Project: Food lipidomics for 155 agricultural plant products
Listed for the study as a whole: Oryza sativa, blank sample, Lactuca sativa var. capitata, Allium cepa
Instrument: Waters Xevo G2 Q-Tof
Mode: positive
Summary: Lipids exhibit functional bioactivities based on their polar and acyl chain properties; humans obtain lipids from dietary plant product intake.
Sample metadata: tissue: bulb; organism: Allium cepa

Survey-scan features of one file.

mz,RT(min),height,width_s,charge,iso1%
1108.075,10.78,4.5e2,3,-,-
139.118,10.78,4.0e2,2,-,-
167.032,10.78,3.8e2,1,-,-
169.131,10.78,3.2e2,3,-,-
1127.048,10.78,7.5e2,3,-,-
183.150,10.78,3.1e2,2,-,-
893.554,10.78,3.0e2,2,-,-
989.937,10.78,2.8e2,2,-,-
392.292,10.79,5.5e2,3,-,-
207.158,10.79,2.9e2,2,-,-
989.918,10.80,6.8e2,2,-,-
712.493,10.80,3.8e2,3,-,-
158.153,10.80,4.2e2,2,-,-
129.103,10.81,3.8e2,3,-,-
171.148,10.81,3.4e2,2,-,-
130.050,10.81,3.0e2,6,-,-
149.018,10.81,5.0e2,3,-,-
784.576,10.81,4.2e2,3,-,-
871.589,10.81,3.8e2,2,-,-
167.038,10.82,5.8e2,2,-,-
710.453,10.82,3.2e2,4,-,-
111.090,10.82,3.2e2,2,-,-
671.467,10.83,5.7e2,2,-,-
689.501,10.83,5.4e2,3,-,-
693.460,10.83,4.4e2,3,-,-
392.286,10.85,5.3e2,2,-,-
710.483,10.85,4.5e2,4,-,-
171.152,10.85,3.0e2,1,-,-
171.142,10.85,3.0e2,3,-,-
170.123,10.86,4.8e2,2,-,-
167.034,10.87,7.0e2,4,-,-
950.921,10.87,5.2e2,2,-,-
712.499,10.88,6.0e2,2,-,-
690.516,10.88,5.0e2,3,-,-
279.154,10.88,4.4e2,2,-,-
413.269,10.88,4.8e2,2,-,-
1045.944,10.88,2.8e2,2,-,-
689.509,10.89,3.6e2,1,-,-
139.120,10.89,3.3e2,2,-,-
118.088,10.89,3.0e2,3,-,-
371.308,10.89,2.8e2,3,-,-
338.345,10.90,5.2e2,6,-,-
871.575,10.90,4.0e2,2,-,-
392.287,10.90,9.0e2,2,1,23
130.049,10.91,4.6e2,2,-,-
1108.070,10.91,3.8e2,3,-,-
671.458,10.92,3.5e2,2,-,-
1014.969,10.92,4.7e2,1,-,-
1014.902,10.92,3.9e2,1,-,-
125.104,10.93,3.0e2,3,-,-
691.502,10.93,3.4e2,2,-,-
118.081,10.94,6.4e2,2,-,-
712.474,10.94,3.0e2,3,-,-
694.728,10.94,3.6e2,2,-,-
171.148,10.95,4.5e2,4,-,-
1015.948,10.95,4.1e2,4,-,-
147.927,10.95,6.0e2,2,-,-
167.034,10.95,5.7e2,2,-,-
147.936,10.95,5.5e2,2,-,-
689.510,10.96,3.5e2,2,-,-
371.105,10.96,3.0e2,1,-,-
392.282,10.96,5.5e2,2,-,-
711.492,10.96,5.2e2,1,-,-
671.461,10.96,2.8e2,2,-,-
449.339,10.97,4.6e2,2,-,-
241.202,10.98,4.7e2,2,-,-
689.486,10.98,3.3e2,3,-,-
129.098,10.98,3.0e2,2,-,-
170.125,10.98,6.9e2,3,-,-
710.478,10.98,4.3e2,2,-,-
279.158,10.98,3.8e2,4,-,-
712.498,10.99,3.8e2,3,-,-
713.501,10.99,2.8e2,2,-,-
690.506,11.00,4.7e2,1,-,-
190.955,11.01,9.2e2,2,-,-
710.491,11.01,3.8e2,3,-,-
199.166,11.01,3.7e2,2,-,-
689.506,11.01,5.6e2,3,-,-
139.041,11.01,5.4e2,2,-,-
111.093,11.02,2.8e2,7,-,-
710.449,11.02,4.6e2,1,-,-
392.285,11.03,6.7e2,2,-,-
190.960,11.04,8.7e2,2,-,-
167.035,11.04,5.8e2,14,-,-
207.159,11.04,3.4e2,3,-,-
716.527,11.04,2.8e2,5,-,-
671.470,11.04,3.8e2,4,-,-
711.479,11.05,4.9e2,2,-,-
392.290,11.05,4.5e2,3,-,-
713.472,11.05,3.2e2,1,-,-
693.454,11.06,4.7e2,3,-,-
171.129,11.06,5.3e2,1,-,-
129.101,11.06,5.1e2,3,-,-
690.502,11.08,7.5e2,2,-,-
169.090,11.08,3.6e2,2,-,-
170.127,11.08,7.9e2,4,-,-
338.341,11.08,3.8e2,4,-,-
710.480,11.08,3.5e2,4,-,-
279.090,11.09,4.2e2,1,-,-
871.572,11.09,3.0e2,5,-,-
693.437,11.10,5.5e2,4,-,-
712.497,11.10,2.9e2,2,-,-
714.497,11.11,3.0e2,2,-,-
695.454,11.11,2.8e2,2,-,-
129.105,11.11,4.9e2,3,-,-
872.575,11.11,4.8e2,1,-,-
712.486,11.11,4.5e2,9,-,-
171.151,11.11,3.9e2,2,-,-
207.157,11.12,4.9e2,2,-,-
688.468,11.12,5.7e2,2,-,-
671.455,11.12,3.5e2,3,-,-
118.086,11.14,3.0e2,6,-,-
190.959,11.15,7.7e2,4,-,-
427.372,11.15,5.6e2,4,-,-
893.558,11.15,5.3e2,2,-,-
691.511,11.16,3.9e2,3,-,-
279.166,11.16,3.4e2,5,-,-
171.153,11.17,7.0e2,1,-,-
241.203,11.17,5.9e2,4,-,-
712.488,11.17,4.5e2,1,-,-
167.032,11.17,3.3e2,3,-,-
118.083,11.18,6.7e2,2,-,-
714.510,11.18,3.5e2,4,-,-
409.376,11.18,3.4e2,3,-,-
1235.155,11.19,3.0e2,3,-,-
690.498,11.19,9.2e2,3,-,-
129.104,11.19,6.2e2,2,-,-
693.438,11.19,5.5e2,2,-,-
689.486,11.20,4.0e2,2,-,-
893.536,11.20,2.9e2,3,-,-
190.956,11.20,6.6e2,3,-,-
1281.943,11.20,3.0e2,3,-,-
716.516,11.21,3.1e2,3,-,-
1234.161,11.21,2.8e2,2,-,-
279.160,11.21,3.7e2,2,-,-
1286.006,11.21,2.9e2,1,-,-
711.468,11.22,6.5e2,2,-,-
688.482,11.22,9.0e2,2,-,-
872.566,11.22,3.2e2,1,-,-
427.371,11.22,6.0e2,3,1,15
693.449,11.22,4.2e2,3,-,-
871.552,11.22,3.1e2,3,-,-
139.046,11.23,3.5e2,1,-,-
118.088,11.23,3.1e2,2,-,-
190.961,11.23,8.3e2,5,-,-
710.461,11.23,7.3e2,1,-,-
1282.953,11.23,6.0e2,2,-,-
1235.134,11.23,4.3e2,5,-,-
158.155,11.23,4.3e2,2,-,-
671.456,11.23,3.0e2,4,-,-
1281.976,11.24,8.8e2,5,-,-
111.093,11.24,6.1e2,1,-,-
1283.005,11.25,8.2e2,3,-,-
872.589,11.25,3.1e2,1,-,-
693.447,11.26,4.8e2,1,-,-
713.505,11.26,4.6e2,2,-,-
131.033,11.27,4.3e2,2,-,-
171.149,11.28,3.0e2,2,-,-
1234.144,11.28,4.1e2,2,1,120
691.507,11.28,3.3e2,2,-,-
690.513,11.28,4.1e2,4,-,-
689.489,11.29,3.1e2,2,-,-
871.546,11.29,5.5e2,1,-,-
129.104,11.30,5.1e2,2,-,-
427.370,11.30,3.0e2,3,-,-
338.342,11.31,5.7e2,2,-,-
419.310,11.31,3.4e2,2,-,-
167.035,11.31,4.6e2,3,-,-
169.128,11.32,2.9e2,3,-,-
717.440,11.32,2.7e2,4,-,-
714.499,11.33,3.7e2,2,-,-
188.964,11.33,6.1e2,2,-,-
241.197,11.33,5.2e2,2,-,-
689.496,11.34,6.8e2,3,-,-
1285.012,11.34,3.4e2,2,-,-
171.142,11.34,2.9e2,2,-,-
338.344,11.34,4.2e2,3,-,-
688.482,11.35,8.4e2,3,-,-
710.470,11.35,6.3e2,2,-,-
241.203,11.35,5.0e2,2,-,-
711.489,11.35,3.0e2,2,-,-
149.028,11.36,9.3e2,2,-,-
392.280,11.36,6.1e2,1,-,-
199.174,11.36,2.9e2,4,-,-
1195.127,11.37,8.6e2,6,-,-
279.160,11.37,4.4e2,5,-,-
130.048,11.38,4.4e2,2,-,-
871.570,11.38,4.0e2,3,-,-
1197.098,11.38,2.8e2,2,-,-
188.959,11.38,9.2e2,4,-,-
125.108,11.38,3.1e2,2,-,-
1197.137,11.39,4.5e2,4,-,-
167.038,11.39,2.8e2,2,-,-
129.102,11.40,5.2e2,5,-,-
693.451,11.40,4.6e2,3,-,-
1194.132,11.40,3.3e2,2,-,-
715.425,11.40,2.8e2,3,-,-
207.164,11.40,3.1e2,2,-,-
1196.123,11.41,7.6e2,7,-,-
1285.997,11.41,5.1e2,3,1,53
